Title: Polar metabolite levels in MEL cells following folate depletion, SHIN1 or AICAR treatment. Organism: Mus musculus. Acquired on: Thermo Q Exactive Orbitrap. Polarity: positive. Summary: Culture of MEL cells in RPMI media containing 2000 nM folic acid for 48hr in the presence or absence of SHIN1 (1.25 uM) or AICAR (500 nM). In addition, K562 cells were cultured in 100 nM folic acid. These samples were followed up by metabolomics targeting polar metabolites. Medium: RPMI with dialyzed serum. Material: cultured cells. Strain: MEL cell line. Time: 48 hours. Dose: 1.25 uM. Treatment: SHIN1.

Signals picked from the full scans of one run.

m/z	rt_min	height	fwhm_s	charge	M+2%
620.074	11.29	3.3e5	27	-	-
509.119	11.31	1.2e6	13	1	-
527.130	11.31	1.1e6	14	1	-
443.068	11.31	2.5e5	37	-	-
744.084	11.33	1.3e6	14	1	-
372.545	11.33	1.2e6	13	2	-
261.037	11.33	6.2e5	10	-	-
305.098	11.35	5.8e5	10	1	-
247.094	11.37	1.0e6	34	1	-
177.087	11.37	9.3e5	25	1	-
289.114	11.37	6.7e5	11	1	3
441.068	11.37	4.7e5	35	-	-
283.019	11.37	4.5e5	11	-	-
225.016	11.37	3.7e5	11	-	-
199.108	11.37	3.4e5	62	-	-
446.023	11.37	3.2e5	21	-	-
172.061	11.37	2.9e5	101	-	-
396.107	11.37	2.8e5	13	1	-
278.064	11.37	2.7e5	10	-	-
375.090	11.37	2.7e5	11	-	-
243.027	11.37	2.5e5	11	-	-
375.095	11.37	2.0e5	11	-	-
258.110	11.39	1.5e6	5	-	-
362.120	11.39	3.8e5	11	1	-
243.073	11.41	6.8e5	14	-	-
431.103	11.41	4.8e5	10	1	-
330.093	11.41	4.2e5	13	1	-
127.039	11.41	3.4e5	11	-	-
110.035	11.41	3.1e5	14	-	-
591.123	11.41	3.1e5	11	-	-
310.201	11.41	2.2e5	123	-	-
449.078	11.43	3.5e5	11	-	-
140.995	11.45	8.0e5	14	-	-
144.066	11.45	6.3e5	27	-	-
208.983	11.45	6.1e5	14	-	-
434.106	11.45	2.6e5	11	-	-
272.077	11.45	2.4e5	15	1	-
498.140	11.45	2.0e5	11	1	-
410.086	11.46	3.1e5	10	-	-
447.019	11.48	1.0e6	24	-	-
